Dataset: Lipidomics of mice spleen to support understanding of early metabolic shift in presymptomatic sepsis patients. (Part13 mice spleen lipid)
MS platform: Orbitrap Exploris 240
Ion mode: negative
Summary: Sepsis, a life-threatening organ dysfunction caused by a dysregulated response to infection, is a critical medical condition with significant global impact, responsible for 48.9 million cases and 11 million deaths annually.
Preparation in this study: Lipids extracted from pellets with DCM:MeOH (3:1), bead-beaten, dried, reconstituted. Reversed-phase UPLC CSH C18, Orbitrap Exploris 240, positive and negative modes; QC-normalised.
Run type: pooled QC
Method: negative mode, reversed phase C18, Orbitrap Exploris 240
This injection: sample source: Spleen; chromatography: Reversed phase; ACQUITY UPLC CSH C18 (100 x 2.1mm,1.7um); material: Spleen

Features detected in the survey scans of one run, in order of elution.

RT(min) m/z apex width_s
11.02 210.950 4.7e5 111
11.03 953.122 1.9e6 14
11.03 256.955 4.0e5 107
11.06 1071.167 3.1e6 11
11.06 206.973 2.1e6 106
11.06 1141.155 9.7e5 23
11.06 1139.154 9.1e5 25
11.08 751.547 2.4e6 12
11.08 1063.136 5.9e5 26
11.08 818.531 4.7e5 12
11.09 1090.158 5.5e5 28
11.09 1061.137 5.0e5 26
11.09 1143.157 3.2e5 24
11.10 1088.160 6.2e5 28
11.10 1162.054 4.2e5 13
11.11 1160.054 3.6e5 11
11.13 774.544 3.2e6 11
11.15 1089.161 5.8e5 28
11.15 1142.155 5.2e5 25
11.18 983.205 8.6e5 10
11.20 1140.156 8.7e5 24
11.20 935.111 4.5e5 13
11.20 936.112 4.4e5 18
11.21 858.581 3.3e5 14
11.22 790.596 3.1e6 16
11.22 1021.184 3.5e5 21
11.23 1188.136 5.8e5 15
11.23 1207.061 4.4e5 21
11.26 1198.030 1.1e6 11
11.26 1196.031 7.1e5 11
11.26 1187.135 4.9e5 24
11.26 1206.060 4.2e5 24
11.27 1188.003 3.1e5 12
11.40 1071.169 1.8e6 11
11.41 776.558 9.4e5 26
11.46 861.183 8.5e5 10
11.46 1070.114 3.5e5 11
11.47 986.048 3.1e6 12
11.47 996.077 2.4e6 11
11.47 977.152 2.2e6 12
11.47 978.018 1.1e6 11
11.47 1006.105 8.4e5 10
11.47 976.020 6.6e5 11
11.47 1010.130 6.0e5 11
11.47 1002.099 4.0e5 10
11.47 1080.142 3.6e5 12
11.48 816.179 6.1e5 10
11.48 950.160 4.6e5 14
11.48 789.144 3.1e5 10
11.50 815.178 7.3e5 11
11.51 949.159 5.2e5 15
11.62 752.559 5.7e5 13
11.66 840.612 4.1e5 15
11.73 1141.152 4.3e5 26
11.74 1162.054 3.4e5 11
11.75 1152.025 3.8e5 12
11.77 1139.153 4.3e5 28
11.77 1063.137 3.4e5 27
11.77 1132.134 3.2e5 22
11.80 700.528 1.2e6 13
11.82 219.845 6.6e5 102
11.83 792.554 6.2e5 12
11.84 1028.160 2.3e6 22
11.84 1030.157 6.0e5 20
11.85 1198.030 7.6e5 12
11.85 1196.031 5.4e5 12
11.85 205.840 5.2e5 83
11.85 1206.059 4.0e5 12
11.87 768.554 1.0e6 12
11.87 793.558 3.5e5 13
11.88 1029.158 1.3e6 20
11.88 249.978 1.2e6 3
11.88 235.926 1.0e6 3
11.88 239.949 5.2e5 3
11.88 225.897 4.6e5 4
11.88 215.868 4.5e5 42
11.88 1189.135 3.1e5 18
11.91 778.574 3.1e5 16
11.91 1187.136 3.1e5 17
11.95 1071.168 4.9e5 24
11.97 1146.100 3.4e5 36
11.97 1250.105 3.0e5 10
11.99 1153.187 3.6e5 11
12.00 1115.212 7.2e5 11
12.00 1229.204 5.2e5 11
12.00 1161.219 4.2e5 10
12.01 752.550 1.0e6 13
12.01 1140.155 4.0e5 28
12.01 1088.158 3.4e5 26
12.01 817.157 3.1e5 14
12.02 1172.218 3.4e5 13
12.04 818.531 6.6e5 13
12.04 880.501 4.1e5 12
12.05 221.842 4.3e5 104
12.05 882.622 4.2e5 15
12.06 1057.224 8.4e5 13
12.06 1093.202 3.3e5 12
12.07 1171.217 3.3e5 14
12.12 804.631 4.9e5 12
12.13 1110.121 9.8e5 12
12.13 1113.127 4.6e5 18
12.15 1079.188 2.0e6 12
12.15 1028.185 1.7e6 7
12.15 1001.171 1.5e6 12
12.15 1100.176 4.7e5 11
12.15 829.643 3.4e5 12
12.15 726.544 3.2e5 17
12.16 965.195 2.9e6 13
12.16 893.155 2.3e6 11
12.16 1003.170 1.8e6 12
12.16 1029.193 1.8e6 8
12.16 1138.063 1.5e6 12
12.16 1127.169 1.4e6 12
12.16 776.559 1.2e6 12
12.16 1136.065 1.1e6 12
12.16 803.628 9.0e5 12
12.16 875.145 8.6e5 13
12.16 876.145 7.9e5 12
12.16 1090.060 7.3e5 12
12.16 803.104 5.0e5 12
12.17 1102.088 2.2e6 11
12.17 1100.089 1.9e6 11
12.17 1092.059 1.3e6 10
12.17 202.079 8.9e5 30
12.17 1091.061 8.3e5 12
12.17 1112.120 8.3e5 10
12.18 953.121 7.1e5 18
12.18 1099.177 3.8e5 14
12.19 1128.038 5.5e5 13
12.19 1126.035 3.3e5 13
12.24 1070.110 3.4e5 14
12.24 1062.066 3.1e5 13
12.25 1072.106 3.4e5 15
12.26 806.591 2.0e6 14
12.26 955.121 5.9e5 19
12.29 1198.028 7.0e5 10
12.29 1208.057 5.7e5 8
12.29 1206.058 3.9e5 10
12.29 221.025 3.2e5 104
12.29 808.597 3.1e5 14
12.30 1196.029 4.1e5 10
12.33 1165.215 3.3e5 12
12.34 1161.218 7.0e5 12
12.34 1242.075 6.6e5 11
12.34 1252.104 6.0e5 10
12.34 1240.076 4.3e5 11
12.34 1250.106 4.1e5 12
12.36 1115.212 7.9e5 12
12.36 1231.199 7.7e5 12
12.36 1229.204 5.7e5 12
12.36 1151.187 3.8e5 12
12.37 1153.186 5.1e5 12
12.38 207.837 4.7e5 96
12.53 1040.091 5.5e5 18
12.54 1036.096 2.0e6 18
12.54 1049.122 1.3e6 18
12.54 1034.098 1.2e6 19
12.54 1051.118 3.3e5 16
12.58 1045.127 2.7e6 18
12.58 1104.138 3.5e5 13
12.59 1007.235 4.8e5 14
12.59 1106.137 4.3e5 13
12.59 1068.197 3.7e5 14
12.60 963.269 6.8e5 11
12.60 726.544 5.7e5 13
12.60 965.267 4.9e5 10
12.61 1009.234 5.3e5 14
12.61 1085.129 3.8e5 13
12.61 1089.156 3.0e5 14
12.62 1131.131 4.0e5 16
12.63 1044.126 3.2e6 18
12.63 1054.155 3.0e6 16
12.63 1047.124 2.9e6 18
12.63 1064.188 1.5e6 12
12.63 752.559 1.0e6 13
12.63 1039.093 7.8e5 18
12.63 964.270 5.8e5 10
12.63 1008.236 4.6e5 14
12.63 727.547 3.0e5 12
12.64 1050.121 7.7e5 17
12.64 1061.139 4.0e5 12
12.64 923.646 3.2e5 13
12.64 1070.206 3.1e5 16
12.65 855.659 3.1e6 13
12.65 1105.139 3.9e5 12
12.66 832.607 1.7e6 29
12.66 1143.139 3.3e5 14
12.70 833.610 8.8e5 27
12.74 1051.176 3.8e5 9
12.74 1070.093 3.8e5 10
12.75 1062.066 5.1e5 10
12.75 1060.066 3.4e5 9
12.76 1053.168 4.6e5 12
12.84 1084.166 1.9e6 13
12.84 1008.165 4.7e5 12
12.84 1024.177 3.8e5 14
12.84 1107.089 3.1e5 14
12.85 1105.083 1.3e6 12
12.85 1115.061 3.7e5 8
12.87 1007.166 8.2e5 12
12.88 1083.168 3.2e6 13
12.90 219.845 5.0e5 24
12.91 794.570 3.3e6 14
12.93 862.558 3.7e5 11
12.96 221.842 3.6e5 20
12.96 205.840 3.5e5 18
12.98 207.837 3.3e5 20
13.00 1095.211 3.2e5 14
13.01 1057.224 6.4e5 11
13.02 1106.084 7.9e5 9
13.02 1125.170 5.4e5 7
13.02 1170.081 5.1e5 9
13.02 1124.170 4.7e5 3
13.02 1312.070 4.4e5 13
13.02 1108.113 3.6e5 12
13.02 1098.096 3.4e5 3
13.02 1310.071 3.0e5 10
13.04 610.541 7.3e5 7
13.04 1058.225 6.3e5 12
13.06 1056.091 5.1e5 6
13.06 1055.093 4.4e5 7
13.06 1138.064 4.2e5 16
13.06 1302.042 3.1e5 14
13.06 1239.169 3.0e5 7
13.07 1037.196 5.9e5 7
13.07 1057.092 5.9e5 5
13.07 1127.172 4.0e5 14
13.08 806.104 7.6e5 7
13.08 1136.065 3.5e5 14
13.09 311.169 5.0e5 16
13.09 1128.035 3.9e5 9
13.10 1152.022 1.8e6 5
13.10 1150.021 8.4e5 6
13.11 1063.137 2.5e6 7
13.11 1061.139 1.9e6 7
13.11 1160.053 9.5e5 8
13.11 1089.153 8.8e5 6
13.11 1242.074 5.3e5 7
13.11 858.622 5.1e5 8
13.12 1139.153 2.6e6 7
13.12 1252.104 7.5e5 4
13.12 1250.105 5.2e5 4
13.12 1156.187 5.1e5 5
13.12 325.184 5.0e5 18
13.12 728.560 3.9e5 6
13.12 718.539 3.4e5 5
13.13 1232.195 7.5e5 6
13.13 1181.204 5.7e5 3
13.13 339.199 3.4e5 14
13.13 1100.192 3.2e5 3
13.14 1151.188 7.8e5 5
13.14 1218.136 5.6e5 3
13.14 1191.093 5.5e5 3
13.14 1214.156 4.0e5 8
13.14 1220.134 3.9e5 5
13.15 1291.168 6.3e5 4
13.15 1212.158 5.2e5 7
13.15 1351.134 4.4e5 4
13.15 1158.177 3.5e5 4
13.16 1237.143 3.2e6 5
13.16 1180.124 2.4e6 8
13.16 1146.093 1.5e6 7
13.16 683.172 1.1e6 4
13.16 776.559 6.9e5 3
13.16 1194.097 4.4e5 4
13.16 744.139 4.4e5 3
13.16 1282.154 4.1e5 3
13.17 1235.144 1.9e6 8
13.19 878.212 1.6e6 4
13.19 371.066 7.3e5 4
13.20 803.196 1.8e6 5
13.20 877.212 1.7e6 5
13.20 1183.123 1.7e6 8
13.20 804.197 1.6e6 5
13.20 227.493 1.3e6 5
13.20 1145.094 1.3e6 7
13.20 201.071 1.2e6 5
13.20 1146.166 1.1e6 3
13.20 275.322 1.1e6 4
13.20 227.022 1.1e6 3
13.20 891.176 1.0e6 6
13.20 242.943 9.3e5 8
13.20 1124.272 8.9e5 3
13.20 1219.133 7.8e5 10
13.20 880.214 7.7e5 5
13.21 203.074 2.1e6 4
13.21 1098.203 1.8e6 3
13.21 805.194 1.4e6 5
13.21 939.110 1.3e6 5
13.21 1216.103 1.1e6 6
13.21 274.822 1.0e6 4
13.21 275.072 9.5e5 5
13.21 1133.248 9.0e5 5
13.21 1144.157 8.4e5 6
13.21 1097.204 7.9e5 6
13.21 1281.152 7.8e5 7
13.22 953.121 2.8e6 6
13.22 1163.215 2.7e6 5
13.22 1161.216 2.7e6 4
13.22 1134.248 1.7e6 5
13.22 1044.175 1.1e6 2
13.22 800.626 1.1e6 3
13.22 1026.089 8.1e5 5
13.22 378.918 5.7e5 6
13.23 981.117 2.3e6 5
13.23 922.151 1.3e6 3
13.23 921.150 1.2e6 4
13.23 924.146 9.9e5 3
13.23 752.559 7.4e5 3
13.23 729.176 6.8e5 3
13.24 1221.186 2.0e6 9
13.24 1173.234 1.5e6 10
13.24 1043.178 1.0e6 7
13.24 812.541 9.6e5 5
13.25 1190.157 2.4e6 8
13.25 1198.188 1.2e6 10
13.25 1225.183 1.2e6 12
13.25 950.165 1.1e6 8
13.25 1041.196 7.5e5 3
13.26 1188.159 1.8e6 13
13.26 996.078 9.6e5 4
13.26 1381.855 7.1e5 3
13.26 770.570 6.8e5 7
13.26 1013.092 4.7e5 4
13.26 1104.145 3.7e5 12
13.26 445.085 3.0e5 13
13.27 995.076 8.2e5 5
13.27 662.572 4.8e5 3
13.28 1289.171 1.4e6 11
13.28 1213.153 1.4e6 17
13.28 764.559 5.1e5 5
13.28 1026.242 4.4e5 7
13.28 1242.164 3.8e5 7
13.28 1328.197 3.0e5 6
13.29 1224.182 1.7e6 12
13.29 778.575 1.4e6 5
13.29 1211.156 8.9e5 16
13.29 843.659 7.1e5 4
13.29 1324.308 4.0e5 3
13.29 1206.274 3.1e5 4
13.30 1057.224 1.0e6 5
13.30 794.570 5.9e5 4
13.30 820.587 4.5e5 5
13.30 1303.204 3.2e5 3
13.32 1004.169 3.0e6 5
13.32 949.163 1.8e6 7
13.32 951.159 1.2e6 8
13.32 1006.167 1.1e6 5
13.32 1039.212 8.0e5 7
13.32 1034.183 5.6e5 4
13.32 371.066 5.3e5 12
13.32 1046.176 3.4e5 12
13.32 1111.118 3.2e5 5
13.33 852.656 2.5e6 4
13.33 1042.197 1.0e6 4
13.33 1041.200 9.1e5 6
13.33 857.674 7.7e5 4
13.33 817.643 5.5e5 5
13.33 1069.097 3.7e5 5
13.34 1240.166 7.0e5 12
13.34 1133.230 6.0e5 6
13.34 842.629 5.0e5 4
13.34 920.643 4.4e5 3
13.34 1132.246 3.5e5 7
13.34 771.573 3.2e5 7
13.34 869.648 3.1e5 3
13.36 1233.196 1.2e6 9
13.36 206.973 7.7e5 20
13.36 688.589 3.7e5 3
13.37 310.931 3.1e5 10
13.38 1239.166 8.4e5 12
13.38 817.158 6.7e5 5
13.38 1117.055 3.5e5 6
13.38 1314.067 3.2e5 8
13.39 1089.142 2.0e6 4
13.39 609.558 5.6e5 5
13.39 1173.084 5.3e5 5
13.39 1250.105 4.9e5 13
13.39 1241.167 4.8e5 16
13.40 1243.074 4.5e5 12
13.40 1240.075 4.3e5 5
13.40 1034.169 4.3e5 5
13.40 1185.197 3.2e5 5
13.41 792.611 1.1e6 5
13.41 1170.083 8.2e5 6
13.41 1026.274 5.6e5 7
13.41 1253.103 5.3e5 6
13.41 1161.146 3.0e5 7
13.42 953.125 2.2e6 5
13.42 1090.150 2.1e6 5
13.42 1160.055 1.4e6 5
13.42 1152.023 1.1e6 5
13.42 1181.197 1.0e6 13
13.42 846.563 9.5e5 4
13.42 981.117 5.1e5 6
13.42 1193.096 4.5e5 7
13.42 1116.056 3.8e5 6
13.43 802.575 1.2e6 4
13.43 1150.023 5.7e5 6
13.43 843.658 5.4e5 3
